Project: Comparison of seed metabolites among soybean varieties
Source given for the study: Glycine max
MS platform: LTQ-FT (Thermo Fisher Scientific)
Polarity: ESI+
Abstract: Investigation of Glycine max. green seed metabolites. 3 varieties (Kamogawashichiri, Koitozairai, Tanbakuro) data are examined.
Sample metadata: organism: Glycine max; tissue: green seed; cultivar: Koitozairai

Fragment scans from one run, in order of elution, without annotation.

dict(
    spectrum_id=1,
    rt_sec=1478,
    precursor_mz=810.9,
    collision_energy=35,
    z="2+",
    mz=np.array([1359.7,1223.7,1222.7,1221.6,1166.6,1165.6,1164.6,1136.7,1066.5,1065.5,995.5,994.5,794.1,793.2,789.7,789.0,788.0,780.3,738.0,737.1,736.4,728.7,727.7,723.5,722.7,713.8,681.5,680.6,679.8,671.7,667.2,666.1,538.5,456.2,438.8,308.3]),
    intensity=np.array([2.71,4.71,8.94,17.61,6.81,22.02,40.77,3.10,9.84,11.40,3.23,5.40,8.77,16.76,2.81,5.10,27.22,4.72,12.31,100.00,96.63,4.39,15.01,6.30,23.21,2.60,8.62,58.84,69.09,4.54,5.72,28.44,2.64,3.07,2.47,4.16])
)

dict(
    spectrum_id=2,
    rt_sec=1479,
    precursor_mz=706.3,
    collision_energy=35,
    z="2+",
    mz=np.array([1123.5,1122.9,992.2,991.2,961.5,830.2,829.3,689.4,687.5,686.5,667.1,649.1,641.6,631.2,623.5,616.2,558.4,557.3,555.6,539.6,527.1,526.2,460.3,439.3,438.2,437.3,420.8,403.1,379.8,339.3,289.1,288.4,287.2,283.2,253.4,223.3]),
    intensity=np.array([6.53,9.30,7.54,100.00,1.72,2.95,8.93,1.56,2.51,4.99,1.29,1.40,1.94,8.31,1.40,1.93,2.61,12.33,2.28,1.51,3.33,3.70,2.39,1.63,3.73,1.95,3.46,1.60,1.35,3.62,6.57,1.73,1.35,2.32,1.67,1.87])
)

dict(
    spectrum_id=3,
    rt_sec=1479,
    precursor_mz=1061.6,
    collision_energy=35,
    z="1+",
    mz=np.array([971.0,966.5,929.4,911.6,874.6,861.1,852.6,800.1,783.1,779.0,747.0,743.7,693.3,633.1,632.4,621.0,615.1,614.4,612.3,597.5,589.0,585.4,581.6,579.6,539.6,535.5,517.4,457.8,456.3,455.3,439.3,421.3,409.4,403.4,399.2,381.4]),
    intensity=np.array([49.17,100.00,10.98,13.17,6.96,10.96,14.27,20.58,9.19,9.09,6.44,18.92,8.10,22.42,17.69,5.91,13.88,5.91,5.63,47.12,7.24,35.79,8.36,12.01,10.47,12.29,7.49,9.61,11.77,7.06,52.29,16.61,5.98,9.65,5.90,7.77])
)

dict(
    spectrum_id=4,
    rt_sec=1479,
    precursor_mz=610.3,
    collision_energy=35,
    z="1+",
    mz=np.array([593.5,592.4,591.3,579.4,578.3,577.3,450.3,449.3,448.2,438.2,437.3,436.2,434.3,413.4,404.3,399.4,398.3,397.3,395.4,381.3,369.3,368.2,366.4,365.4,348.5,336.4,237.3,236.2,224.3,215.2,201.4,196.2,195.2,192.3,174.1]),
    intensity=np.array([1.23,2.53,2.93,1.10,9.42,19.41,4.45,18.29,88.23,1.22,2.16,12.04,2.10,2.36,1.25,3.42,24.46,100.00,3.97,2.14,3.67,10.71,4.10,10.62,1.14,1.96,1.72,7.31,2.77,1.19,1.11,2.43,15.66,1.87,2.11])
)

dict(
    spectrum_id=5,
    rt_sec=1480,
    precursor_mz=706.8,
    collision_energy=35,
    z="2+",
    mz=np.array([1124.1,1123.1,993.2,992.1,991.1,911.0,891.8,830.1,829.3,687.4,648.9,631.8,598.5,558.3,547.9,535.1,501.0,473.3,421.2,402.9,301.3,288.8,229.0,223.2]),
    intensity=np.array([4.86,10.64,2.48,25.44,100.00,1.04,2.34,2.22,5.30,1.47,3.86,1.14,1.59,1.83,1.25,2.55,1.19,1.01,2.48,2.95,1.10,3.78,2.20,1.37])
)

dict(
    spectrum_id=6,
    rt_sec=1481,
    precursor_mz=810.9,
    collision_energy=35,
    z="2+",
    mz=np.array([1358.7,1223.8,1222.6,1221.6,1166.7,1165.7,1164.7,1136.6,1067.7,1066.5,1065.6,995.7,994.5,793.8,792.9,789.2,788.2,780.6,737.7,736.7,728.5,727.7,723.6,722.7,681.1,680.1,671.3,666.6,665.9,555.4,538.4,533.4,456.2,439.3,421.4,308.3]),
    intensity=np.array([1.27,2.48,4.11,6.98,3.34,9.44,18.42,1.34,1.27,4.55,7.87,1.78,3.60,7.20,2.75,1.95,15.31,1.65,12.89,100.00,3.32,4.44,2.35,16.96,10.02,47.90,1.71,8.17,9.77,1.41,1.54,1.38,1.89,1.51,1.24,2.64])
)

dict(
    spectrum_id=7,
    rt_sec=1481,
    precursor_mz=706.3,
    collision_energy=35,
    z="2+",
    mz=np.array([1123.1,1087.1,992.6,992.0,991.1,961.5,954.8,854.5,829.3,686.5,674.3,667.0,645.4,622.2,619.0,616.8,575.4,558.4,557.1,555.7,547.7,543.3,541.6,535.1,526.2,491.2,474.3,467.4,459.3,455.2,454.4,438.7,421.0,364.1,331.2,229.4]),
    intensity=np.array([10.38,3.25,3.39,10.87,100.00,2.62,3.11,3.18,7.29,2.88,2.24,3.34,3.45,3.51,2.11,3.79,3.32,1.89,16.38,3.28,3.77,4.35,2.18,3.18,2.76,3.98,2.13,2.97,2.25,3.71,1.86,2.41,3.41,1.85,2.95,1.95])
)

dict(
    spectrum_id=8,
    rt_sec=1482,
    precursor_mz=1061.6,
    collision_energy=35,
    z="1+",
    mz=np.array([1033.5,1031.7,1024.4,930.2,910.9,898.4,894.4,885.1,862.2,812.5,802.0,765.3,751.2,747.2,621.3,615.3,597.3,585.1,578.4,571.1,560.7,481.6,456.9,439.4,427.6,423.5,421.6,381.4]),
    intensity=np.array([33.74,71.78,6.51,11.43,12.82,30.54,10.52,27.29,30.22,35.08,32.32,23.58,17.54,11.88,29.64,4.64,40.92,3.72,16.04,29.15,11.46,4.63,12.40,100.00,12.85,8.12,43.75,9.23])
)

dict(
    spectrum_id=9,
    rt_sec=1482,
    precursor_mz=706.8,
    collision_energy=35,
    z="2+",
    mz=np.array([1123.9,1123.1,1087.8,993.6,992.9,992.2,991.2,973.0,829.3,828.0,815.1,689.5,688.3,687.4,673.2,667.0,649.9,649.0,645.1,610.8,605.4,585.4,558.9,548.4,541.5,527.9,500.8,496.5,455.4,437.2,422.1,421.2,420.6,312.1,289.0,229.1]),
    intensity=np.array([5.55,5.78,2.28,1.31,1.78,20.53,100.00,4.01,2.42,1.77,1.41,1.70,3.24,4.34,5.47,2.38,1.43,2.83,2.16,1.73,1.53,1.37,2.71,3.18,1.54,2.35,2.41,1.40,1.95,1.37,2.87,3.14,3.72,2.47,2.44,1.31])
)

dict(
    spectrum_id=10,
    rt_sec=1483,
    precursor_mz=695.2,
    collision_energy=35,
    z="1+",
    mz=np.array([677.1,659.0,641.5,622.0,570.1,569.1,552.3,551.2,534.2,533.0,515.0,497.3,434.2,433.1,431.3,425.3,407.2,403.2,389.0,385.2,371.2,367.1,306.8,288.9,262.9,245.1,227.2,199.2]),
    intensity=np.array([3.90,5.53,1.03,1.63,2.12,13.93,1.77,21.20,3.00,17.80,6.92,1.62,7.59,100.00,3.74,1.46,4.30,3.59,2.23,3.74,7.30,2.97,1.68,1.65,3.90,18.57,6.13,1.31])
)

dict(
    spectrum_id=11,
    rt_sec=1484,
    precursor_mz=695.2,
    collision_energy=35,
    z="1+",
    mz=np.array([678.2,677.2,659.3,658.7,622.4,621.5,570.0,569.1,552.3,551.2,533.1,532.2,523.1,515.0,464.0,444.1,437.1,434.9,434.1,433.1,430.9,421.2,407.2,403.2,389.3,385.1,371.1,367.1,335.2,307.0,288.9,263.1,246.3,245.2,241.2,227.2]),
    intensity=np.array([1.18,3.30,3.50,2.99,1.41,1.35,1.38,20.39,2.48,21.44,12.71,2.37,1.15,5.39,1.22,2.04,1.21,1.40,7.46,100.00,3.13,1.26,2.03,2.59,1.79,4.42,4.83,3.87,1.18,2.80,3.39,6.14,1.02,15.44,1.20,4.46])
)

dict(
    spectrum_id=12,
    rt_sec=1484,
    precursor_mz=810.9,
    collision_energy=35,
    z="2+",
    mz=np.array([1223.7,1222.6,1221.6,1166.7,1165.6,1164.7,1136.6,1067.5,1066.6,1065.5,995.5,994.5,794.7,793.7,792.9,789.2,788.2,780.2,738.6,738.0,737.1,736.4,728.9,727.9,723.6,722.7,688.6,682.0,681.1,680.2,671.1,667.1,666.2,612.0,456.2,308.2]),
    intensity=np.array([4.60,9.56,14.53,5.92,15.77,34.01,2.72,3.26,8.42,16.81,3.78,8.28,3.81,8.15,7.12,6.63,27.81,3.85,2.55,6.78,98.78,100.00,4.37,13.21,4.43,31.18,2.71,3.73,16.89,88.67,3.52,4.67,21.78,3.04,4.92,5.50])
)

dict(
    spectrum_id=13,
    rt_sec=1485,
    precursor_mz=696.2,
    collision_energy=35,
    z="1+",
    mz=np.array([677.1,659.2,658.5,622.1,570.2,569.0,552.3,551.2,534.0,533.0,515.8,514.9,497.1,444.0,434.1,433.1,431.1,407.3,403.2,397.0,388.8,385.2,372.4,371.2,367.1,307.0,289.1,263.0,246.4,245.1,228.2,227.2]),
    intensity=np.array([3.96,3.03,1.65,1.40,5.05,17.37,4.13,14.00,2.06,13.89,1.11,3.66,1.38,1.06,14.50,100.00,3.74,2.48,5.29,1.13,1.37,3.52,1.06,2.91,3.29,1.51,1.00,2.92,1.19,14.65,1.12,5.28])
)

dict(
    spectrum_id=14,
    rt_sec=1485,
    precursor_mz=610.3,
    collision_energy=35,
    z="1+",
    mz=np.array([593.3,592.4,591.5,579.4,578.5,577.4,559.9,450.3,449.3,448.3,437.4,436.2,434.2,413.2,404.3,399.4,398.3,397.3,396.5,395.3,381.3,380.3,369.4,368.4,367.7,366.4,365.3,348.3,337.4,336.3,236.2,224.2,196.3,195.2,192.2,174.2]),
    intensity=np.array([1.72,2.29,3.08,2.36,6.74,26.05,1.51,3.10,25.07,98.44,4.24,14.95,3.23,2.48,2.05,4.09,29.64,100.00,9.10,3.24,1.85,2.32,2.10,8.84,3.20,4.86,15.36,1.46,1.58,1.69,7.02,2.21,2.48,18.03,1.69,4.07])
)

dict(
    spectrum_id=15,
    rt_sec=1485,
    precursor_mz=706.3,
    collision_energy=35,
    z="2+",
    mz=np.array([1124.4,1122.8,1090.4,992.1,991.2,990.5,688.2,686.4,674.2,673.5,661.6,648.8,646.2,591.4,576.4,575.3,559.3,558.4,557.4,548.2,543.3,541.2,539.4,536.7,468.7,459.4,456.2,367.5,363.6,349.2,322.3,316.0,312.7,311.6,308.2,289.2]),
    intensity=np.array([10.19,13.48,11.11,25.54,100.00,20.83,13.98,39.97,10.36,10.53,11.75,21.91,14.73,8.26,10.22,18.52,16.49,18.16,73.93,11.85,11.32,17.61,23.89,12.82,10.93,17.02,13.56,17.32,12.83,18.54,17.41,17.43,10.54,19.20,20.47,14.25])
)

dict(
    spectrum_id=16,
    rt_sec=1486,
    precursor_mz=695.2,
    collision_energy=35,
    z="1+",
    mz=np.array([677.1,659.0,649.1,640.9,570.1,569.2,552.4,551.2,534.4,533.1,531.5,516.0,515.1,507.9,434.3,433.1,431.1,421.0,415.2,407.2,403.1,385.2,371.3,367.2,349.2,307.0,289.2,271.1,262.9,246.1,245.1,227.1,199.4]),
    intensity=np.array([5.51,6.40,1.18,1.01,2.11,15.14,2.35,17.86,2.26,16.50,1.94,1.40,8.42,1.70,8.69,100.00,5.70,2.70,1.82,3.05,3.56,5.78,3.26,2.84,2.46,1.80,2.71,1.66,4.35,1.31,17.59,5.94,1.40])
)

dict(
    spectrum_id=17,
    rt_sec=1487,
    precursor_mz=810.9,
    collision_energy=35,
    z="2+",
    mz=np.array([1223.6,1222.6,1221.7,1166.7,1165.6,1164.6,1136.7,1067.6,1066.7,1065.6,995.7,994.6,793.8,792.9,789.1,788.3,780.4,737.6,736.7,728.1,727.4,723.5,722.6,682.0,681.0,680.1,671.3,667.2,666.2,609.1,538.6,533.6,456.3,439.2,421.3,308.4]),
    intensity=np.array([1.80,4.20,6.88,3.73,14.18,17.53,1.59,1.88,3.61,8.09,3.34,4.61,6.98,3.05,2.07,13.29,2.23,12.93,100.00,3.54,2.93,2.66,12.66,1.67,11.62,54.69,1.57,3.47,17.55,1.33,1.60,1.43,1.32,1.54,1.97,2.74])
)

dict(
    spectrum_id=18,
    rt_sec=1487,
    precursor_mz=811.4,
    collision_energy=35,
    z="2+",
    mz=np.array([1223.8,1222.7,1221.7,1166.8,1165.6,1164.6,1136.9,1066.6,1065.6,995.6,994.6,794.2,793.3,789.0,788.1,738.5,737.6,736.6,728.6,727.7,724.3,723.4,722.7,682.5,681.1,680.2,671.1,667.2,666.2,626.5,609.4,555.4,538.5,456.3,439.4,308.2]),
    intensity=np.array([2.02,6.21,7.34,3.12,9.95,17.44,2.56,5.60,8.29,2.33,5.26,4.25,6.03,3.74,15.65,2.27,22.52,100.00,2.42,3.92,1.38,4.32,12.93,1.98,12.09,49.44,2.14,5.60,16.33,1.39,1.62,2.06,1.37,1.97,1.61,2.88])
)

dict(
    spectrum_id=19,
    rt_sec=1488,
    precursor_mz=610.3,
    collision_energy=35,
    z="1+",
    mz=np.array([593.4,592.5,578.4,577.3,560.5,450.3,449.3,448.3,437.4,436.2,434.5,416.3,413.3,399.4,398.4,397.3,395.2,381.4,380.4,369.3,368.3,366.3,365.3,354.4,353.0,348.4,337.4,336.3,334.3,236.2,224.3,215.3,196.2,195.1,192.2,174.3]),
    intensity=np.array([1.60,4.15,9.75,24.63,1.17,4.46,26.56,95.90,4.22,13.23,1.29,1.41,1.45,2.37,24.38,100.00,3.45,2.05,2.06,2.58,11.68,5.62,11.04,1.90,2.34,1.69,1.95,2.07,1.17,6.87,2.55,1.32,2.06,16.11,1.10,3.38])
)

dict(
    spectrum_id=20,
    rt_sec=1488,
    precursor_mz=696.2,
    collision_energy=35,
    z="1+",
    mz=np.array([677.2,660.0,658.9,658.1,635.3,570.1,569.1,552.3,551.1,534.2,533.0,522.9,516.2,515.1,450.3,434.1,433.1,431.3,421.2,407.0,403.3,385.0,371.9,371.2,367.2,308.3,307.2,288.8,271.0,262.8,246.3,245.2,241.2,227.3,223.1,199.4]),
    intensity=np.array([3.14,1.30,3.53,1.74,1.92,2.69,16.10,7.48,12.52,2.24,10.35,1.24,2.22,7.12,1.20,16.54,100.00,1.57,2.15,1.50,3.00,3.45,1.66,5.50,1.63,1.86,2.07,1.92,1.93,5.12,1.76,19.38,1.67,5.32,1.34,1.97])
)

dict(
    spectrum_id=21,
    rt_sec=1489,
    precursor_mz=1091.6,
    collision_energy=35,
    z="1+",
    mz=np.array([929.3,914.9,767.0,749.0,731.3,713.4,695.4,685.7,677.4,659.8,617.4,599.4,590.6,589.9,581.4,579.4,573.3,572.5,563.5,555.4,519.6,515.5,461.4,441.3,435.4,423.4,421.5,419.3,405.5,401.3,383.3,365.4,363.4,351.3,339.2,325.1]),
    intensity=np.array([27.51,2.78,7.05,24.77,35.21,11.19,4.94,1.60,4.49,2.10,1.56,85.94,2.06,2.24,90.19,1.91,43.36,3.39,1.85,31.91,3.66,2.82,1.66,15.65,1.25,100.00,3.37,1.77,20.01,1.60,3.23,2.64,2.21,3.66,1.67,1.39])
)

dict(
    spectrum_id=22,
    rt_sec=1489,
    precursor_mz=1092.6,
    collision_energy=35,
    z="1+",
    mz=np.array([966.4,930.3,929.2,915.1,766.9,750.0,749.0,732.5,731.4,730.7,714.4,713.5,695.4,677.3,617.2,600.4,599.4,598.7,597.6,582.5,581.5,574.3,573.1,556.5,555.3,537.3,442.5,441.4,424.3,423.3,406.5,405.4,383.3,365.4,351.3,320.9]),
    intensity=np.array([5.10,9.46,27.61,3.46,4.86,6.02,42.21,8.93,47.85,8.77,3.42,12.92,4.90,3.25,3.55,20.30,78.27,12.05,3.65,23.16,97.61,10.29,53.08,6.79,26.44,4.18,5.20,24.94,15.30,100.00,5.27,23.79,3.03,5.38,3.27,3.36])
)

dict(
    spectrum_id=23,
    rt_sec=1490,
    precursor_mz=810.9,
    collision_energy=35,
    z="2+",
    mz=np.array([1223.7,1222.7,1221.6,1181.7,1166.6,1165.6,1164.6,1066.6,1065.6,995.5,994.5,794.5,793.7,792.9,789.3,788.3,780.5,738.0,737.1,736.4,728.8,727.7,723.6,722.6,682.2,681.1,680.1,671.2,667.0,666.1,609.5,555.5,538.4,456.4,439.3,308.2]),
    intensity=np.array([2.66,10.12,15.93,2.99,4.51,16.70,28.37,4.82,15.09,5.15,6.43,3.90,10.15,4.23,3.17,21.61,2.32,9.27,68.90,97.46,3.27,6.59,6.34,18.41,2.74,15.97,100.00,4.29,3.31,26.59,2.44,2.80,3.34,3.21,2.43,5.16])
)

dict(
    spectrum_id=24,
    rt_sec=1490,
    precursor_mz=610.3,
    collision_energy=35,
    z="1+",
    mz=np.array([593.4,592.4,591.4,580.4,579.5,578.4,577.4,560.4,450.4,449.3,448.3,437.3,436.2,434.2,413.3,399.4,398.4,397.4,396.4,395.3,380.5,369.2,368.1,366.3,365.3,354.3,348.3,337.3,336.4,237.2,236.2,224.2,196.3,195.2,192.2,174.2]),
    intensity=np.array([2.02,2.76,3.25,1.39,1.68,5.29,26.88,1.41,4.31,24.44,92.72,2.70,12.18,2.93,2.58,2.25,23.89,100.00,8.47,3.38,2.08,2.13,12.13,3.67,14.58,1.76,1.94,2.19,2.84,1.47,7.89,3.08,1.24,16.65,1.54,2.51])
)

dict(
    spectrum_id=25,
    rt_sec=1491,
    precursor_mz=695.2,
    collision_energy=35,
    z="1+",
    mz=np.array([677.4,672.2,661.4,659.6,658.9,641.2,614.0,569.3,559.4,551.3,550.7,533.3,520.2,518.3,516.5,515.0,452.1,434.1,433.1,431.0,407.3,402.5,390.3,384.9,371.0,357.4,307.3,288.8,273.4,271.0,262.9,250.9,245.2,241.0,227.3,220.9]),
    intensity=np.array([19.49,3.98,4.29,4.04,8.44,5.30,4.45,9.83,5.55,16.14,11.42,22.69,14.20,6.75,6.41,4.71,3.59,12.79,100.00,3.96,5.47,4.81,4.41,4.40,11.57,3.54,5.22,5.08,3.26,5.64,5.71,3.96,17.83,3.50,4.82,3.61])
)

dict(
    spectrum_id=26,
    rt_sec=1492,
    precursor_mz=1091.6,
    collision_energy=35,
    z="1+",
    mz=np.array([929.3,911.3,767.0,752.8,749.2,748.4,731.3,713.4,695.5,677.4,617.3,599.9,599.3,590.7,581.5,573.4,572.7,555.5,537.5,529.4,525.4,519.4,501.0,483.4,441.4,423.4,421.4,411.3,407.5,405.5,378.9,365.3,351.2,339.3,324.9,321.1]),
    intensity=np.array([21.17,1.51,6.40,1.39,26.37,5.06,36.06,8.83,3.16,2.98,1.28,5.19,92.29,2.32,100.00,22.94,9.27,23.50,3.07,1.15,2.30,1.29,4.91,1.39,21.51,79.93,1.52,1.19,2.59,15.54,1.76,3.42,1.69,1.90,1.24,2.25])
)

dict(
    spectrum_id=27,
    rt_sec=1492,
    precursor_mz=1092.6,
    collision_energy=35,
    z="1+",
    mz=np.array([930.1,929.2,766.9,753.0,750.1,749.0,732.4,731.2,713.3,696.5,695.4,616.9,600.4,599.3,582.6,581.4,579.2,574.2,573.2,556.4,555.4,538.5,537.5,519.4,500.8,459.0,442.4,441.3,424.5,423.4,421.6,406.3,405.5,393.4,379.3,365.4]),
    intensity=np.array([8.56,32.28,7.42,2.62,6.09,33.20,14.33,50.68,12.71,3.20,4.29,2.66,17.21,85.64,19.10,100.00,2.58,6.80,45.90,5.28,24.74,2.17,4.88,2.68,4.64,2.03,2.73,21.70,18.24,97.90,2.35,2.13,17.24,2.88,2.04,6.72])
)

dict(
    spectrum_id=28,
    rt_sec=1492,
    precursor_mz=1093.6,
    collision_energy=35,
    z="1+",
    mz=np.array([966.5,930.2,929.1,914.9,767.9,766.8,750.0,749.0,748.2,732.3,731.4,730.6,714.3,713.3,695.6,600.3,599.3,598.7,583.4,582.3,581.3,574.2,573.3,572.6,556.4,555.4,537.3,500.8,442.4,441.2,425.5,424.4,423.4,406.5,405.4,365.4]),
    intensity=np.array([5.30,17.65,39.72,4.23,4.42,13.18,11.85,46.80,5.10,18.99,55.08,9.02,4.18,13.38,4.48,32.18,86.23,8.67,5.38,37.77,98.78,18.25,44.31,9.76,9.14,28.00,3.99,7.49,8.10,26.81,4.10,23.84,100.00,9.36,25.68,6.18])
)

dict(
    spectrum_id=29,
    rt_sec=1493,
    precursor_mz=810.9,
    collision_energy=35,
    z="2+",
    mz=np.array([1358.7,1223.7,1222.6,1221.5,1166.7,1165.7,1164.7,1137.5,1066.6,1065.6,995.7,994.6,794.0,792.9,788.7,787.9,780.7,738.6,737.8,737.0,736.4,728.9,727.8,723.6,722.7,681.0,680.2,671.7,667.0,666.2,626.6,612.1,538.4,456.4,439.3,308.3]),
    intensity=np.array([2.49,3.80,9.72,13.32,4.67,15.94,32.23,3.02,6.04,12.92,3.81,6.90,9.84,9.50,10.65,9.09,4.04,2.46,12.02,82.71,89.36,2.52,7.07,6.09,21.77,20.91,100.00,2.95,4.08,29.83,2.75,3.05,3.55,3.36,2.75,4.57])
)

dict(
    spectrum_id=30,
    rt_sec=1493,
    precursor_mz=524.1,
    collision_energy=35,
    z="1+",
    mz=np.array([513.9,507.5,506.7,506.1,504.5,490.0,488.8,487.8,487.1,453.6,447.0,385.2,367.2,339.2,338.5,321.2,310.9,184.3,151.2]),
    intensity=np.array([1.43,4.03,100.00,24.85,8.65,3.58,82.71,5.06,1.10,1.05,5.55,1.81,10.91,8.76,4.98,9.53,1.99,13.09,7.50])
)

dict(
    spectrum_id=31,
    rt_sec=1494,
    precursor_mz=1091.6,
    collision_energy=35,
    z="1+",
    mz=np.array([929.2,928.4,921.0,766.8,749.0,731.3,713.3,695.3,677.4,623.7,617.3,599.5,598.8,597.4,591.1,590.2,581.4,573.2,555.4,543.6,543.0,537.2,519.5,515.3,501.0,497.5,474.3,441.5,423.4,417.3,405.4,383.2,365.4,353.6,350.9,321.0]),
    intensity=np.array([34.20,3.62,1.73,3.77,26.64,55.18,10.47,5.07,5.10,1.50,2.31,75.29,12.61,3.66,2.15,2.33,100.00,45.90,24.10,1.53,1.71,3.21,2.43,1.45,5.53,1.56,1.50,26.15,90.72,1.60,21.74,2.01,3.63,1.47,4.28,2.55])
)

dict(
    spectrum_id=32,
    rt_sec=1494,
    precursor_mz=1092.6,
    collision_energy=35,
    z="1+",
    mz=np.array([930.3,929.1,911.1,766.8,750.1,749.0,748.2,732.4,731.3,730.2,714.3,713.4,696.6,695.7,617.2,600.4,599.3,582.5,581.4,574.3,573.1,556.5,555.3,537.5,500.8,442.6,441.3,424.4,423.4,421.6,405.3,403.4,383.2,365.2,351.3,335.4]),
    intensity=np.array([8.32,38.70,2.40,7.81,6.22,32.62,2.29,8.26,40.43,1.99,3.07,8.81,2.17,5.07,2.53,14.69,82.76,16.30,100.00,8.52,41.46,4.52,26.54,1.95,5.09,4.92,31.35,13.54,85.89,3.53,14.16,1.84,2.56,7.92,2.12,3.10])
)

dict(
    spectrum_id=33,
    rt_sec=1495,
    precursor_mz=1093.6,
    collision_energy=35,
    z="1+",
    mz=np.array([966.5,931.2,930.1,929.2,767.0,749.9,748.9,732.3,731.3,714.4,713.3,695.5,677.3,601.4,600.5,599.3,598.7,597.5,583.6,582.5,581.4,575.2,574.3,573.2,556.4,555.3,537.4,501.0,442.2,441.3,425.5,424.4,423.4,406.4,405.4,338.9]),
    intensity=np.array([4.87,4.36,16.96,37.99,10.44,16.77,41.31,20.95,59.38,8.42,12.38,5.21,4.62,4.02,24.21,100.00,8.64,4.69,7.42,38.50,94.38,4.18,11.75,48.63,7.04,18.69,4.90,5.55,6.74,33.30,4.31,32.47,91.55,5.32,18.37,3.86])
)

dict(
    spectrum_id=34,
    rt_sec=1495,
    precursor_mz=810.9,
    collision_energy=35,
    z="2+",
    mz=np.array([1224.8,1223.8,1222.7,1221.7,1166.5,1165.7,1164.6,1137.7,1067.6,1066.5,1065.6,995.6,994.6,794.2,793.2,789.1,788.2,780.2,737.7,736.7,728.7,727.7,723.6,722.7,682.1,681.1,680.1,671.6,667.6,666.9,666.2,612.0,538.4,456.3,439.2,308.2]),
    intensity=np.array([1.24,2.33,5.14,8.76,4.24,12.33,19.63,1.31,1.65,4.19,7.78,2.94,2.53,4.57,5.71,3.30,17.15,1.57,16.31,100.00,3.60,4.43,2.00,13.85,1.43,12.03,64.50,1.39,1.59,2.61,15.55,1.54,1.80,2.27,1.82,1.80])
)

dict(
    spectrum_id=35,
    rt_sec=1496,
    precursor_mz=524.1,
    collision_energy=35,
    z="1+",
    mz=np.array([507.9,506.8,506.0,504.5,490.2,489.1,488.4,487.5,446.8,428.7,385.1,367.1,339.1,338.5,321.3,184.2,151.2]),
    intensity=np.array([5.80,100.00,25.17,8.23,1.37,47.12,30.25,4.19,2.61,1.19,4.01,11.19,7.98,2.93,10.85,13.65,3.07])
)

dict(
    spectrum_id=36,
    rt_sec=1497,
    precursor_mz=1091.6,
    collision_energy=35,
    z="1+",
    mz=np.array([943.2,929.1,779.0,767.1,749.0,748.2,731.3,713.3,695.1,677.2,617.3,599.3,597.3,595.6,581.3,573.2,563.4,555.3,537.4,519.5,501.0,459.0,441.5,440.7,423.5,421.1,411.6,405.4,391.6,383.5,379.3,367.3,365.1,351.2,338.8,321.1]),
    intensity=np.array([1.44,26.29,2.39,4.05,18.60,2.21,24.10,8.84,2.05,1.98,4.16,74.07,3.66,1.72,75.83,26.44,2.10,20.45,4.56,3.94,5.78,1.45,17.94,7.16,100.00,1.52,1.45,25.46,1.91,2.51,1.37,1.39,1.71,2.39,2.25,2.25])
)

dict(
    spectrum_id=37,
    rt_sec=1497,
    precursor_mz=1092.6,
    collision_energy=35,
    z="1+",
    mz=np.array([930.4,929.3,768.0,766.9,750.1,749.2,748.5,732.4,731.3,714.4,713.4,696.5,695.5,677.4,600.4,599.3,590.3,582.3,581.3,574.3,573.2,556.5,555.2,537.5,519.4,500.9,482.8,445.5,442.4,441.4,424.5,423.4,406.5,405.3,365.2,339.1]),
    intensity=np.array([3.20,36.67,2.98,2.39,10.49,18.75,4.51,11.35,27.27,3.88,7.89,2.76,3.38,3.63,25.68,100.00,3.73,28.71,92.09,5.33,16.91,4.82,21.69,4.25,4.90,3.56,3.59,2.62,2.75,27.39,10.44,91.99,5.81,21.86,6.52,4.28])
)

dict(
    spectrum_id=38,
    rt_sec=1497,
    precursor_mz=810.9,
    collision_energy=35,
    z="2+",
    mz=np.array([1358.9,1223.6,1222.7,1221.6,1166.6,1165.6,1164.6,1067.8,1066.6,1065.6,995.6,994.6,794.2,793.3,789.6,788.6,787.9,780.7,737.7,736.7,728.7,727.7,723.6,722.7,682.8,681.1,680.2,679.0,671.2,666.7,666.0,658.2,538.3,456.2,421.4,308.3]),
    intensity=np.array([1.65,2.50,5.56,8.66,5.57,10.19,20.34,1.83,4.72,9.25,3.16,4.08,2.64,10.07,2.51,11.93,8.24,1.61,18.19,100.00,2.05,5.00,4.68,15.34,1.68,10.11,59.91,2.86,1.92,9.03,10.91,1.57,2.53,2.57,1.83,3.23])
)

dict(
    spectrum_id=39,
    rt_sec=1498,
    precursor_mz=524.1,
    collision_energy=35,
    mz=np.array([507.8,506.7,505.7,504.4,493.0,489.9,489.0,488.3,487.3,485.9,481.2,448.2,447.3,446.6,443.5,424.6,385.1,378.3,367.2,338.8,322.2,321.0,185.3,184.1,151.1]),
    intensity=np.array([5.71,100.00,12.13,21.64,1.64,6.79,71.97,33.23,3.48,2.07,1.17,1.59,2.35,1.84,1.13,1.00,2.10,1.46,10.91,13.82,1.01,12.35,2.53,33.96,7.02])
)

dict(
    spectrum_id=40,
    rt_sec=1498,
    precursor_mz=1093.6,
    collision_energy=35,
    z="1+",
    mz=np.array([967.1,931.3,930.1,929.2,767.0,750.1,748.9,732.3,731.3,713.3,695.4,677.3,616.9,601.4,600.4,599.3,598.7,583.4,582.5,581.4,580.8,574.2,573.0,556.3,555.4,537.2,519.4,500.8,483.2,443.4,442.3,441.3,424.4,423.4,406.3,405.4]),
    intensity=np.array([3.42,5.35,14.28,47.53,11.57,15.12,39.84,7.42,20.18,9.29,3.07,3.16,4.42,7.77,36.35,89.36,15.53,6.49,39.60,100.00,9.94,4.14,18.97,8.92,20.46,6.65,3.92,5.05,3.12,6.11,9.47,26.98,30.44,99.76,11.18,24.60])
)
